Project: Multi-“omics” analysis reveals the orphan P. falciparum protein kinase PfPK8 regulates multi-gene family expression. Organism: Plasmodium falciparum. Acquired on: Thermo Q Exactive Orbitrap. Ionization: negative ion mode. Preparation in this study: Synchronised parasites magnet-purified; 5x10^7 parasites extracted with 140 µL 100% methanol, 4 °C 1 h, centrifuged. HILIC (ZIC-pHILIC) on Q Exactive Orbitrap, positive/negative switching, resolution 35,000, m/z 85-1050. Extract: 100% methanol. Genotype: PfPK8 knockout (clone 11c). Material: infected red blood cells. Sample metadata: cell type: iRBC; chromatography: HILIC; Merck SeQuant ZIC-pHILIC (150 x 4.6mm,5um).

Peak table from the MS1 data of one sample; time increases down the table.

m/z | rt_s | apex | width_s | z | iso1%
98.025 | 1674 | 5.9e4 | 25 | - | -
171.984 | 1674 | 5.6e4 | 14 | - | -
112.995 | 1676 | 2.4e5 | 7 | - | -
94.993 | 1678 | 7.0e4 | 11 | - | -
151.040 | 1679 | 7.5e4 | 15 | - | -
157.087 | 1679 | 7.3e4 | 79 | - | -
181.072 | 1680 | 1.6e5 | 18 | 1 | 7
112.999 | 1680 | 9.5e4 | 15 | - | -
158.082 | 1680 | 5.7e4 | 73 | - | -
113.989 | 1681 | 3.9e5 | 27 | - | -
96.970 | 1681 | 2.7e5 | 17 | - | -
168.050 | 1683 | 5.7e4 | 20 | - | -
99.045 | 1683 | 5.3e4 | 12 | - | -
112.979 | 1684 | 3.4e5 | 9 | - | -
143.071 | 1684 | 6.6e4 | 60 | - | -
131.091 | 1685 | 6.4e4 | 113 | - | -
524.860 | 1687 | 6.2e4 | 19 | - | -
167.058 | 1687 | 5.7e4 | 17 | - | -
227.177 | 1688 | 2.0e5 | 6 | - | -
112.993 | 1689 | 4.0e5 | 15 | - | -
524.359 | 1689 | 1.1e5 | 18 | - | -
312.237 | 1689 | 6.3e4 | 15 | - | -
255.197 | 1690 | 1.9e5 | 5 | - | -
383.230 | 1690 | 6.6e4 | 8 | - | -
391.298 | 1691 | 2.3e5 | 15 | 1 | 37
451.277 | 1691 | 1.2e5 | 7 | - | -
159.066 | 1691 | 9.5e4 | 39 | - | -
184.135 | 1691 | 6.6e4 | 13 | - | -
242.140 | 1691 | 5.7e4 | 21 | - | -
255.205 | 1692 | 2.0e5 | 8 | - | -
321.218 | 1692 | 1.7e5 | 21 | - | -
241.192 | 1692 | 1.6e5 | 7 | - | -
292.192 | 1692 | 1.5e5 | 17 | - | -
137.024 | 1692 | 1.0e5 | 11 | - | -
498.337 | 1692 | 1.0e5 | 10 | - | -
148.953 | 1692 | 7.3e4 | 13 | - | -
225.137 | 1692 | 6.9e4 | 7 | - | -
495.324 | 1693 | 2.9e5 | 15 | 1 | 34
535.313 | 1693 | 1.3e5 | 8 | - | -
549.306 | 1693 | 8.3e4 | 6 | - | -
221.155 | 1694 | 3.0e5 | 22 | - | -
112.993 | 1695 | 5.4e5 | 7 | - | -
283.241 | 1695 | 3.9e5 | 19 | - | -
112.975 | 1695 | 3.6e5 | 3 | - | -
255.198 | 1695 | 3.3e5 | 5 | - | -
451.395 | 1695 | 2.6e5 | 8 | - | -
225.184 | 1695 | 2.0e5 | 7 | - | -
195.150 | 1695 | 1.9e5 | 8 | - | -
288.157 | 1695 | 1.4e5 | 12 | - | -
297.218 | 1695 | 1.3e5 | 30 | - | -
255.189 | 1695 | 1.2e5 | 10 | - | -
115.040 | 1695 | 1.2e5 | 116 | - | -
125.072 | 1695 | 1.1e5 | 29 | - | -
215.166 | 1695 | 1.1e5 | 4 | - | -
775.472 | 1695 | 1.0e5 | 4 | - | -
386.238 | 1695 | 1.0e5 | 12 | - | -
201.113 | 1695 | 6.0e4 | 8 | - | -
149.082 | 1695 | 5.4e4 | 8 | - | -
89.024 | 1696 | 4.1e5 | 52 | - | -
126.056 | 1696 | 5.8e4 | 10 | - | -
311.235 | 1697 | 4.7e5 | 41 | - | -
99.045 | 1697 | 1.2e5 | 11 | - | -
286.177 | 1697 | 9.4e4 | 19 | - | -
199.098 | 1697 | 6.4e4 | 5 | - | -
170.094 | 1697 | 5.8e4 | 18 | - | -
227.140 | 1698 | 5.4e5 | 31 | - | -
214.165 | 1698 | 4.2e5 | 34 | - | -
235.122 | 1698 | 3.2e5 | 19 | - | -
185.155 | 1698 | 2.4e5 | 17 | - | -
723.503 | 1698 | 2.0e5 | 17 | - | -
255.135 | 1698 | 1.2e5 | 11 | - | -
144.067 | 1698 | 1.1e5 | 15 | - | -
219.176 | 1698 | 1.1e5 | 6 | - | -
143.071 | 1698 | 6.1e4 | 9 | - | -
158.082 | 1698 | 5.8e4 | 5 | - | -
255.277 | 1699 | 2.6e5 | 7 | - | -
257.151 | 1699 | 1.5e5 | 8 | - | -
789.548 | 1699 | 1.3e5 | 5 | - | -
256.167 | 1699 | 1.2e5 | 12 | - | -
215.012 | 1699 | 1.2e5 | 9 | - | -
228.125 | 1699 | 5.7e4 | 12 | - | -
246.150 | 1699 | 5.5e4 | 16 | - | -
439.329 | 1700 | 5.5e5 | 36 | - | -
282.252 | 1700 | 3.3e5 | 28 | - | -
91.022 | 1700 | 3.1e5 | 30 | - | -
224.166 | 1700 | 3.0e5 | 26 | - | -
211.145 | 1700 | 2.4e5 | 31 | - | -
245.151 | 1700 | 2.1e5 | 6 | - | -
715.467 | 1700 | 2.0e5 | 4 | - | -
462.246 | 1700 | 1.9e5 | 17 | - | -
207.150 | 1700 | 1.8e5 | 18 | - | -
340.203 | 1700 | 1.6e5 | 16 | - | -
863.565 | 1700 | 1.5e5 | 7 | - | -
677.375 | 1700 | 1.5e5 | 6 | - | -
339.229 | 1700 | 1.2e5 | 18 | - | -
513.249 | 1700 | 1.2e5 | 4 | - | -
206.155 | 1700 | 7.9e4 | 19 | - | -
256.208 | 1700 | 7.7e4 | 5 | - | -
327.229 | 1700 | 7.7e4 | 16 | - | -
114.941 | 1700 | 7.4e4 | 10 | - | -
326.245 | 1700 | 7.3e4 | 9 | - | -
778.458 | 1700 | 5.8e4 | 19 | - | -
144.086 | 1700 | 5.8e4 | 8 | - | -
315.229 | 1700 | 5.3e4 | 18 | - | -
716.525 | 1701 | 4.5e5 | 11 | 1 | 45
229.156 | 1701 | 3.9e5 | 31 | - | -
659.348 | 1701 | 1.5e5 | 10 | - | -
152.018 | 1701 | 1.5e5 | 7 | - | -
371.219 | 1701 | 1.2e5 | 9 | - | -
625.419 | 1701 | 6.5e4 | 7 | - | -
112.997 | 1701 | 2.5e5 | 14 | - | -
233.155 | 1701 | 2.5e5 | 8 | - | -
145.123 | 1701 | 1.6e5 | 8 | - | -
271.166 | 1702 | 1.9e5 | 24 | - | -
112.973 | 1702 | 1.9e5 | 5 | - | -
223.145 | 1703 | 6.8e4 | 17 | - | -
153.092 | 1703 | 5.5e4 | 67 | - | -
744.555 | 1704 | 4.3e5 | 16 | - | -
763.505 | 1704 | 3.9e5 | 20 | 1 | 51
171.103 | 1704 | 3.0e5 | 20 | - | -
777.521 | 1704 | 2.9e5 | 25 | 1 | 55
788.545 | 1704 | 2.4e5 | 19 | - | -
465.308 | 1704 | 2.4e5 | 8 | - | -
694.496 | 1704 | 1.5e5 | 9 | - | -
248.974 | 1704 | 1.4e5 | 5 | - | -
738.513 | 1704 | 1.3e5 | 16 | - | -
453.307 | 1704 | 1.3e5 | 22 | - | -
313.239 | 1704 | 7.9e4 | 15 | - | -
193.051 | 1704 | 6.4e4 | 10 | - | -
123.902 | 1705 | 5.7e5 | 19 | - | -
516.333 | 1705 | 4.6e5 | 19 | - | -
326.188 | 1705 | 4.5e5 | 28 | - | -
301.239 | 1705 | 3.6e5 | 25 | - | -
595.419 | 1705 | 3.1e5 | 25 | - | -
230.155 | 1705 | 2.9e5 | 13 | - | -
440.333 | 1705 | 2.1e5 | 16 | - | -
512.345 | 1705 | 2.1e5 | 8 | - | -
212.835 | 1705 | 2.0e5 | 4 | - | -
461.251 | 1705 | 1.9e5 | 5 | - | -
243.197 | 1705 | 1.8e5 | 14 | - | -
483.318 | 1705 | 1.8e5 | 18 | - | -
657.419 | 1705 | 1.5e5 | 13 | - | -
216.831 | 1705 | 9.2e4 | 12 | - | -
325.214 | 1705 | 8.3e4 | 15 | - | -
501.330 | 1705 | 6.6e4 | 12 | - | -
242.159 | 1706 | 2.5e5 | 17 | - | -
368.227 | 1706 | 2.1e5 | 7 | - | -
241.181 | 1706 | 1.9e5 | 8 | - | -
185.130 | 1706 | 1.6e5 | 6 | - | -
473.282 | 1706 | 1.4e5 | 15 | - | -
185.112 | 1706 | 7.5e4 | 7 | - | -
112.978 | 1707 | 5.0e5 | 5 | - | -
451.262 | 1707 | 4.1e5 | 5 | - | -
468.328 | 1707 | 2.3e5 | 5 | - | -
214.833 | 1707 | 2.1e5 | 7 | - | -
228.181 | 1707 | 2.1e5 | 4 | - | -
225.137 | 1707 | 1.9e5 | 4 | - | -
709.487 | 1707 | 1.8e5 | 12 | - | -
267.233 | 1707 | 1.7e5 | 13 | - | -
227.245 | 1707 | 1.6e5 | 12 | - | -
225.170 | 1707 | 1.2e5 | 20 | - | -
157.087 | 1707 | 6.5e4 | 12 | - | -
903.667 | 1708 | 3.1e5 | 28 | 1 | 79
285.271 | 1708 | 2.5e5 | 5 | - | -
203.869 | 1708 | 2.5e5 | 20 | - | -
242.221 | 1708 | 2.5e5 | 22 | - | -
714.477 | 1708 | 2.4e5 | 9 | - | -
513.831 | 1708 | 2.1e5 | 18 | - | -
401.256 | 1708 | 1.8e5 | 10 | - | -
313.164 | 1708 | 1.6e5 | 12 | - | -
1003.690 | 1708 | 7.9e4 | 27 | - | -
695.508 | 1708 | 7.9e4 | 6 | - | -
114.933 | 1708 | 7.8e4 | 16 | - | -
185.082 | 1708 | 6.8e4 | 18 | - | -
274.211 | 1708 | 6.7e4 | 9 | - | -
680.508 | 1709 | 3.6e5 | 27 | - | -
248.080 | 1709 | 3.1e5 | 19 | - | -
524.359 | 1709 | 2.0e5 | 5 | - | -
309.174 | 1709 | 1.9e5 | 5 | - | -
378.265 | 1709 | 1.5e5 | 9 | - | -
989.672 | 1709 | 1.4e5 | 19 | - | -
353.200 | 1709 | 8.9e4 | 12 | - | -
280.237 | 1710 | 5.5e5 | 26 | - | -
112.994 | 1710 | 4.2e5 | 16 | - | -
451.277 | 1710 | 3.2e5 | 10 | - | -
451.397 | 1710 | 3.2e5 | 5 | - | -
717.483 | 1710 | 2.4e5 | 14 | 1 | 71
677.622 | 1710 | 2.0e5 | 5 | - | -
213.078 | 1710 | 2.0e5 | 8 | - | -
115.940 | 1710 | 9.0e4 | 19 | - | -
114.941 | 1710 | 8.5e4 | 15 | - | -
213.012 | 1711 | 4.7e5 | 13 | - | -
297.244 | 1711 | 4.7e5 | 20 | - | -
269.212 | 1711 | 4.4e5 | 20 | - | -
277.217 | 1711 | 2.8e5 | 16 | - | -
497.335 | 1711 | 2.5e5 | 27 | - | -
482.831 | 1711 | 1.9e5 | 13 | - | -
745.562 | 1711 | 1.7e5 | 5 | - | -
112.974 | 1711 | 1.7e5 | 5 | - | -
713.474 | 1711 | 4.2e5 | 42 | - | -
